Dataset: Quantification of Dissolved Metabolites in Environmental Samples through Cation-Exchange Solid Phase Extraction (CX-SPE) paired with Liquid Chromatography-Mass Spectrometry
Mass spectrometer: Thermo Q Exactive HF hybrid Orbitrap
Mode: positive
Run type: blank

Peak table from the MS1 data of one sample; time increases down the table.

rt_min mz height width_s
1.85 144.927 2.9e4 13
1.86 182.154 1.2e5 12
1.86 223.154 1.1e5 10
1.86 131.118 1.1e5 8
1.86 182.118 6.5e4 28
1.86 265.164 4.8e4 5
1.86 107.049 4.0e4 97
1.86 139.112 3.8e4 16
1.86 91.095 3.3e4 127
1.88 195.124 1.2e5 9
1.88 152.128 9.6e4 7
1.88 208.133 7.2e4 9
1.88 134.090 6.3e4 13
1.88 122.060 5.7e4 17
1.88 103.076 5.7e4 7
1.88 166.123 4.2e4 23
1.88 227.139 3.9e4 14
1.88 449.337 3.4e4 16
1.89 187.079 7.0e4 5
1.89 93.034 3.0e4 24
1.89 138.969 2.7e4 24
1.91 128.107 1.3e5 28
1.91 228.159 3.9e4 16
1.91 91.042 2.2e4 24
1.93 115.076 1.1e5 7
1.93 222.113 4.4e4 10
1.93 136.971 3.5e4 22
1.93 135.080 3.4e4 9
1.93 144.081 2.9e4 8
1.93 195.113 2.6e4 14
1.93 255.207 2.0e4 14
1.94 288.228 6.0e4 7
1.94 220.097 3.9e4 32
1.94 121.029 3.9e4 11
1.94 150.112 3.0e4 17
1.94 230.117 3.0e4 16
1.94 192.102 2.9e4 13
1.94 540.535 2.3e4 19
1.94 355.102 2.2e4 7
1.96 125.060 9.9e4 7
1.96 198.055 6.7e4 14
1.96 187.144 5.0e4 10
1.96 328.233 5.0e4 7
1.96 298.156 4.1e4 13
1.96 225.110 3.5e4 11
1.96 131.162 3.3e4 177
1.96 467.148 2.9e4 12
1.97 154.086 1.1e5 10
1.97 224.186 6.7e4 8
1.97 299.161 4.1e4 20
1.97 199.097 3.4e4 10
1.97 372.961 2.6e4 22
1.97 127.075 2.3e4 10
1.99 209.138 8.5e4 7
1.99 143.107 7.2e4 7
1.99 121.086 6.7e4 6
1.99 220.154 2.1e4 7
2.00 125.096 5.4e4 10
2.00 85.065 5.0e4 10
2.00 130.065 4.1e4 10
2.00 202.086 3.7e4 19
2.00 151.091 3.1e4 7
2.00 358.233 3.1e4 14
2.00 174.091 2.6e4 10
2.00 244.264 2.1e4 10
2.02 185.117 8.7e4 9
2.02 466.981 4.2e4 4
2.02 202.144 2.9e4 9
2.02 119.086 2.3e4 18
2.02 403.233 2.2e4 7
2.04 248.185 1.3e5 8
2.04 193.133 6.9e4 131
2.04 678.069 3.7e4 4
2.04 316.175 3.1e4 15
2.04 302.138 3.0e4 7
2.04 260.959 3.0e4 5
2.04 284.978 2.7e4 4
2.04 226.122 2.6e4 14
2.04 195.088 2.5e4 7
2.04 124.039 2.3e4 9
2.04 407.050 2.3e4 7
2.05 269.034 1.1e5 231
2.05 341.103 1.0e5 27
2.05 152.107 7.9e4 22
2.05 111.044 5.9e4 6
2.05 667.161 3.9e4 8
2.05 236.081 2.5e4 8
2.05 663.453 2.1e4 11
2.07 343.295 6.6e4 40
2.07 171.102 4.3e4 7
2.07 590.063 3.4e4 23
2.07 216.095 2.4e4 11
2.07 288.144 2.3e4 9
2.08 113.060 3.0e4 16
2.08 227.609 2.3e4 7
2.10 157.083 1.1e5 6
2.10 152.128 8.3e4 6
2.10 220.169 2.1e4 10
2.12 274.212 4.1e4 8
2.12 398.264 2.4e4 6
2.13 112.076 1.2e5 23
2.13 198.149 1.1e5 9
2.13 96.081 1.0e5 19
2.13 216.159 6.0e4 24
2.13 182.139 5.0e4 6
2.13 155.118 4.1e4 10
2.13 402.234 4.1e4 6
2.13 143.118 3.5e4 24
2.13 115.089 3.3e4 4
2.13 210.170 3.1e4 4
2.13 86.097 2.7e4 36
2.13 194.064 2.6e4 4
2.13 613.245 2.2e4 15
2.13 160.133 2.0e4 7
2.15 103.087 1.1e5 7
2.15 177.112 9.8e4 6
2.15 271.996 6.1e4 6
2.15 134.071 5.1e4 18
2.15 61.061 2.1e4 7
2.16 230.970 1.1e5 6
2.16 442.057 7.6e4 8
2.16 134.060 6.7e4 8
2.18 653.145 4.3e4 5
2.18 399.972 3.1e4 18
2.18 200.107 2.8e4 6
2.18 224.100 2.7e4 6
2.18 331.201 2.5e4 8
2.19 200.164 8.4e4 14
2.19 214.050 8.2e4 8
2.19 244.263 2.5e4 7
2.21 182.154 9.4e4 8
2.21 324.077 3.6e4 33
2.21 144.081 3.2e4 17
2.21 132.056 2.5e4 8
2.21 193.002 2.3e4 11
2.23 146.060 6.7e4 6
2.23 227.175 6.6e4 7
2.23 200.070 6.3e4 9
2.23 225.159 4.4e4 4
2.23 160.076 3.8e4 11
2.23 226.107 3.5e4 19
2.23 84.081 3.1e4 61
2.23 148.112 3.0e4 23
2.23 179.064 2.1e4 41
2.24 116.017 1.0e5 5
2.24 358.207 8.5e4 4
2.24 99.044 8.2e4 4
2.24 132.102 7.6e4 18
2.24 284.197 7.4e4 11
2.24 187.144 6.1e4 4
2.24 188.071 5.3e4 8
2.24 169.086 4.8e4 5
2.24 195.113 4.4e4 6
2.24 204.123 3.9e4 10
2.24 182.081 3.4e4 9
2.24 120.081 3.2e4 28
2.24 207.124 2.9e4 16
2.26 421.092 1.3e5 6
2.26 98.060 1.2e5 5
2.26 156.102 1.0e5 12
2.26 172.097 1.0e5 6
2.26 142.086 9.0e4 45
2.26 173.079 9.0e4 31
2.26 150.076 8.4e4 4
2.26 202.144 8.1e4 4
2.26 198.112 7.3e4 7
2.26 137.071 7.3e4 8
2.26 122.024 6.9e4 3
2.26 139.087 6.6e4 34
2.26 210.112 6.2e4 8
2.26 200.128 6.1e4 16
2.26 303.202 5.6e4 4
2.26 120.056 5.4e4 15
2.26 227.139 5.3e4 10
2.26 181.097 5.1e4 9
2.26 184.097 5.0e4 19
2.26 406.189 4.9e4 4
2.26 209.128 4.7e4 9
2.26 224.128 4.6e4 6
2.26 208.097 4.4e4 13
2.26 245.149 4.2e4 7
2.26 164.070 4.2e4 6
2.26 153.066 4.2e4 9
2.26 224.092 3.8e4 7
2.26 216.124 3.8e4 20
2.26 244.100 3.7e4 7
2.26 202.108 3.5e4 16
2.26 106.065 3.4e4 12
2.26 158.096 3.1e4 200
2.26 183.113 2.9e4 21
2.26 61.048 2.9e4 85
2.26 315.158 2.8e4 15
2.26 141.091 2.7e4 7
2.26 128.071 2.6e4 81
2.26 134.096 2.6e4 25
2.26 185.129 2.4e4 19
2.26 227.600 2.4e4 6
2.26 102.055 2.4e4 10
2.26 175.098 2.3e4 28
2.26 244.118 2.3e4 8
2.26 139.075 2.2e4 13
2.27 83.050 9.0e4 6
2.27 163.098 9.0e4 7
2.27 422.184 8.3e4 33
2.27 142.097 8.1e4 11
2.27 192.096 7.9e4 8
2.27 394.189 7.5e4 9
2.27 408.109 6.8e4 5
2.27 230.248 6.6e4 37
2.27 247.166 6.0e4 6
2.27 178.086 5.9e4 8
2.27 112.062 5.4e4 14
2.27 372.238 5.3e4 5
2.27 249.123 4.0e4 60
2.27 169.097 3.8e4 18
2.27 286.176 3.7e4 5
2.27 108.081 3.2e4 49
2.27 141.102 2.9e4 22
2.27 140.071 2.7e4 89
2.27 164.093 2.5e4 24
2.29 315.191 6.2e4 9
2.29 359.242 4.5e4 7
2.29 140.118 3.1e4 179
2.29 73.085 3.1e4 14
2.29 216.066 2.7e4 17
2.29 215.103 2.0e4 62
2.30 188.128 1.1e5 10
2.30 246.181 9.8e4 6
2.30 124.112 5.9e4 7
2.30 233.186 5.7e4 4
2.30 65.027 5.6e4 525
2.30 329.280 5.0e4 32
2.30 506.205 4.4e4 20
2.30 123.055 4.3e4 17
2.30 467.146 4.1e4 33
2.30 281.149 3.7e4 16
2.30 84.045 3.3e4 58
2.30 505.120 3.2e4 37
2.30 125.096 3.0e4 7
2.30 261.160 2.7e4 29
2.32 578.274 4.5e4 29
2.32 315.300 4.3e4 25
2.32 135.102 2.2e4 51
2.32 422.202 2.1e4 18
2.32 100.051 1.6e4 17
2.32 521.215 1.5e4 5
2.33 446.168 1.1e5 35
2.33 505.221 6.5e4 30
2.33 198.124 5.1e4 31
2.33 252.048 3.9e4 22
2.33 391.189 2.8e4 30
2.33 245.113 2.6e4 7
2.33 96.058 2.4e4 34
2.33 139.018 2.2e4 21
2.33 119.061 2.0e4 7
2.35 461.139 5.7e4 22
2.35 158.081 3.5e4 44
2.35 579.687 2.3e4 5
2.35 275.103 2.2e4 29
2.35 155.081 2.1e4 13
2.35 134.118 2.0e4 26
2.37 550.709 3.1e4 28
2.37 251.054 2.9e4 35
2.37 153.077 2.5e4 29
2.38 229.118 5.2e4 30
2.38 657.255 2.1e4 15
2.38 121.076 1.9e4 17
2.38 159.030 1.6e4 8
2.40 613.245 3.4e4 54
2.40 136.971 2.8e4 106
2.40 314.017 2.1e4 21
2.40 331.201 2.1e4 7
2.40 113.060 2.0e4 20
2.40 208.170 1.7e4 7
2.41 226.211 2.9e4 54
2.41 302.138 2.2e4 10
2.43 445.666 3.6e4 26
2.43 134.096 2.3e4 20
2.43 227.591 2.1e4 7
2.43 111.075 1.8e4 13
2.43 89.080 1.8e4 22
2.43 289.176 1.7e4 9
2.43 453.190 1.7e4 9
2.43 97.992 1.7e4 7
2.43 297.192 1.5e4 7
2.43 216.124 1.5e4 8
2.44 656.253 6.5e4 24
2.44 252.137 2.9e4 37
2.44 108.056 2.0e4 16
2.44 217.089 1.5e4 8
2.46 105.074 2.8e4 90
2.46 382.200 2.5e4 22
2.46 195.088 2.4e4 54
2.46 524.216 2.4e4 23
2.46 61.061 2.2e4 37
2.46 251.223 2.2e4 34
2.46 358.162 2.1e4 16
2.46 213.160 1.8e4 24
2.46 344.228 1.6e4 16
2.46 294.133 1.6e4 10
2.46 237.076 1.3e4 8
2.48 420.120 9.9e4 62
2.48 447.159 6.3e4 16
2.48 398.125 3.4e4 72
2.48 212.897 3.0e4 48
2.48 369.101 2.0e4 8
2.48 383.134 2.0e4 28
2.48 319.054 1.9e4 12
2.48 318.300 1.8e4 7
2.48 244.264 1.4e4 8
2.49 156.077 4.4e4 48
2.49 340.122 2.4e4 17
2.51 140.959 1.6e4 27
2.52 67.030 2.5e4 37
2.54 540.534 2.8e4 250
2.54 255.206 2.0e4 68
2.54 82.945 1.8e4 18
2.54 227.183 1.7e4 17
2.54 106.065 1.6e4 7
2.54 150.128 1.5e4 7
2.55 294.032 4.0e4 164
2.55 144.927 3.5e4 56
2.55 102.055 2.9e4 12
2.55 493.327 1.9e4 8
2.55 421.233 1.4e4 5
2.57 474.144 3.9e4 11
2.57 258.170 2.7e4 32
2.57 152.107 2.3e4 14
2.57 150.091 2.1e4 16
2.57 141.113 2.1e4 25
2.57 406.056 2.0e4 27
2.57 141.066 1.9e4 18
2.57 149.060 1.7e4 25
2.57 283.165 1.6e4 9
2.59 503.123 7.3e4 37
2.59 138.969 2.4e4 116
2.59 180.109 1.4e4 20
2.60 256.059 5.8e4 110
2.60 369.101 2.6e4 10
2.60 79.022 1.7e4 8
2.60 94.053 1.6e4 8
2.60 155.081 1.6e4 11
2.60 115.050 1.4e4 6
2.60 245.113 1.4e4 8
2.62 202.180 7.2e4 21
2.62 166.975 6.6e4 121
2.62 506.039 2.3e4 25
2.62 403.233 1.8e4 18
2.62 168.102 1.7e4 9
2.63 407.050 3.0e4 187
2.63 397.398 2.4e4 21
2.63 381.109 2.1e4 17
2.63 86.097 1.7e4 9
2.63 210.185 1.4e4 11
2.63 216.066 1.3e4 7
2.65 251.985 1.6e4 9
2.66 212.033 1.2e5 114
2.66 82.049 1.4e4 6
2.68 717.127 1.6e4 13
2.70 175.098 2.2e4 24
2.70 422.202 1.9e4 16
2.70 173.071 1.5e4 14
2.71 146.060 6.7e4 18
2.71 352.047 2.3e4 29
2.71 406.203 2.0e4 11
2.71 108.056 1.9e4 9
2.71 182.118 1.9e4 8
2.71 164.118 1.7e4 11
2.73 220.169 2.2e4 25
2.74 217.107 1.9e4 14
2.74 371.327 1.8e4 9
2.74 302.138 1.7e4 11
2.76 299.160 2.1e4 12
2.77 183.101 1.7e4 8
2.79 382.200 1.7e4 15
2.81 226.053 2.8e4 235
2.81 164.093 1.9e4 7
2.81 143.154 1.9e4 10
2.81 85.040 1.8e4 6
2.82 147.055 6.4e4 34
2.82 209.102 2.1e4 17
2.82 216.066 1.6e4 5
2.82 410.183 1.6e4 10
2.84 101.108 1.7e4 29
2.85 357.967 5.0e4 21
2.85 370.186 1.5e4 32
2.87 372.961 9.5e4 14
2.87 371.229 3.1e4 57
2.87 400.991 3.1e4 12
2.87 326.843 2.3e4 4
2.87 150.091 2.2e4 23
2.87 352.259 1.9e4 20
2.87 102.055 1.7e4 9
2.87 179.118 1.6e4 6
2.87 94.053 1.6e4 11
2.88 678.996 9.2e4 21
2.88 254.937 7.6e4 7
2.88 189.019 7.1e4 10
2.88 181.033 6.8e4 11
2.88 151.012 5.1e4 12
